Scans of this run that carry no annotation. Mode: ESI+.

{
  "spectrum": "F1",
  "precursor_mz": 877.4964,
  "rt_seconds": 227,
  "mass": [150.9625, 283.1936, 291.9925, 318.9480, 352.0461, 354.1330, 358.8716, 371.9280, 405.0368, 448.0979, 450.2421, 451.2379, 459.8740, 486.9888, 557.1210, 650.0792, 661.6698, 689.9962, 700.0072, 705.6476, 724.7179, 753.1035, 762.7635, 767.7462, 770.9149, 826.9595],
  "intensity": [24, 35, 29, 47, 46, 51, 40, 47, 42, 31, 100, 32, 22, 28, 29, 10, 18, 17, 24, 40, 17, 21, 22, 24, 20, 11]
}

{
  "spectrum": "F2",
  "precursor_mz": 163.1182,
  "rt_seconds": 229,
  "mass": [57.8963, 93.0318, 93.0599, 94.0648, 103.0191, 103.8632, 107.0804, 120.0449, 121.0278, 121.8504, 138.0135, 138.0561, 139.0348, 140.0905, 149.0320],
  "intensity": [15, 12, 22, 26, 14, 5, 16, 45, 28, 6, 17, 100, 13, 4, 29]
}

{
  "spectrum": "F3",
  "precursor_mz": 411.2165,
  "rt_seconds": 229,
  "mass": [112.1112, 124.1125, 128.1061, 142.1234, 143.1261, 170.1545, 171.1573, 212.0526, 222.0914, 239.0770, 240.0848, 254.0632, 255.0660, 411.2105],
  "intensity": [5, 7, 5, 100, 10, 87, 12, 4, 10, 6, 5, 19, 5, 9]
}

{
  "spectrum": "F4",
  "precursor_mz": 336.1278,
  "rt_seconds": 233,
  "mass": [145.0475, 162.9513, 178.9692, 181.9154, 202.0985, 203.1127, 215.9370, 220.9168, 223.1083, 229.0514, 230.0797, 241.1842, 242.1774, 244.7238, 262.8893, 266.0677, 276.1144, 278.0825, 279.0822, 293.0940, 306.0706, 306.0797, 306.8308, 313.2016, 320.0803, 321.1023, 325.2307, 336.1230],
  "intensity": [43, 48, 40, 69, 41, 42, 47, 38, 65, 47, 59, 33, 57, 37, 62, 57, 38, 100, 55, 52, 72, 50, 44, 42, 34, 44, 43, 60]
}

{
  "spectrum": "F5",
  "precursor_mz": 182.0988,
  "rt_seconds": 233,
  "mass": [117.0606, 127.0522, 130.0693, 139.0512, 140.0481, 141.0722, 155.0639, 165.0665, 166.0695, 167.0690, 168.0592, 180.0873],
  "intensity": [37, 33, 55, 43, 36, 35, 58, 100, 44, 64, 34, 68]
}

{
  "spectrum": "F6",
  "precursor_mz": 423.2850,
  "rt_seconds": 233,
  "mass": [90.0688, 98.0879, 111.0963, 121.0753, 121.0930, 142.1157, 149.0514, 163.0743, 163.1139, 187.1241, 202.1070, 216.0540, 226.1180, 231.1472, 232.1601, 233.1480, 233.9510, 246.1581, 260.0636, 306.9075, 313.2016, 314.1921, 321.1518, 328.8949, 337.1722, 341.2226, 356.1732, 383.1929],
  "intensity": [18, 27, 35, 27, 38, 22, 20, 23, 25, 31, 19, 23, 24, 100, 49, 21, 23, 28, 23, 20, 38, 25, 20, 25, 20, 28, 30, 19]
}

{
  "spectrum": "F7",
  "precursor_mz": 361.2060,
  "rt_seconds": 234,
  "mass": [105.0735, 117.0747, 119.0840, 121.0634, 133.0992, 135.0822, 135.1192, 145.1021, 147.0827, 159.1249, 163.1122, 164.1204, 171.0785, 189.0930, 197.1352, 207.1158, 209.1366, 225.1330, 239.1331, 241.1583, 257.1560, 265.1605, 283.1630, 284.1780, 299.1611, 301.1777, 325.1763, 361.2073],
  "intensity": [25, 17, 16, 59, 23, 18, 15, 23, 30, 18, 100, 18, 25, 19, 17, 16, 19, 17, 15, 17, 15, 23, 16, 25, 19, 28, 15, 21]
}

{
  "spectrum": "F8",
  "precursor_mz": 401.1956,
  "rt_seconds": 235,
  "mass": [121.0300, 121.0629, 138.0535, 139.0582, 144.0735, 154.0000, 163.1164, 164.1220, 166.0817, 181.0895, 216.9354, 223.0785, 223.1469, 228.8375, 229.0844, 233.1449, 248.0728, 255.1411, 267.1596, 295.0919, 295.1637, 300.1908, 309.1534, 313.1838, 361.1976, 362.2083, 379.4074, 383.8671],
  "intensity": [31, 32, 100, 45, 25, 21, 20, 32, 44, 25, 22, 22, 20, 21, 27, 26, 14, 24, 26, 15, 22, 22, 19, 22, 22, 19, 12, 11]
}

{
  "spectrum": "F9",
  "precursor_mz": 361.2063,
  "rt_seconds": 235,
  "mass": [105.0695, 107.0854, 117.0732, 119.0841, 121.0660, 123.0826, 135.0819, 143.0866, 145.1017, 146.1059, 147.0810, 148.0893, 157.1003, 161.0966, 163.1127, 164.1157, 171.1164, 173.0959, 181.1015, 211.1147, 223.1487, 239.1417, 241.1605, 242.1656, 257.1535, 258.1592, 284.1793, 285.1745],
  "intensity": [10, 10, 9, 9, 28, 12, 19, 15, 29, 11, 15, 15, 17, 13, 100, 11, 9, 9, 9, 9, 9, 10, 9, 9, 10, 18, 10, 10]
}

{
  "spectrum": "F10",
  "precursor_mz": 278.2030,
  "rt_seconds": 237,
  "mass": [95.0856, 98.0987, 103.0528, 111.0682, 112.0737, 134.0981, 136.0747, 137.0854, 140.1116, 150.0924, 151.1007, 152.1064, 153.1098, 154.1192, 209.1289, 210.1316, 235.1449, 263.1772, 276.1779],
  "intensity": [5, 4, 7, 100, 5, 6, 8, 21, 4, 7, 7, 25, 5, 6, 14, 5, 14, 12, 6]
}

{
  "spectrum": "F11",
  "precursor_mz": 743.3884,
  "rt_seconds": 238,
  "mass": [74.9960, 156.9484, 160.0957, 220.1043, 254.8745, 260.9859, 295.1881, 300.9193, 325.1665, 327.1146, 341.2465, 362.2088, 383.1821, 383.2673, 384.1807, 384.2187, 386.1326, 387.1501, 387.3851, 401.1987, 409.1370, 409.1853, 469.0920, 558.3293, 625.3789, 660.0739, 662.3615, 669.3770],
  "intensity": [46, 35, 34, 34, 43, 28, 31, 27, 35, 40, 36, 32, 100, 30, 56, 45, 35, 40, 31, 49, 28, 45, 35, 28, 30, 32, 34, 36]
}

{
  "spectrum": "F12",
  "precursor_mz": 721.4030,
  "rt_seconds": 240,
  "mass": [121.0653, 135.0820, 163.1120, 164.1183, 265.1594, 283.1662, 285.1831, 301.1784, 313.1784, 343.1885, 361.2010, 362.2034],
  "intensity": [8, 6, 35, 7, 5, 5, 7, 5, 4, 9, 100, 28]
}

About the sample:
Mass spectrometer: maXis
Extract: methanol
Run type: standard
Dose: 10 µM
Title: NIH Pharmacologically Active Library
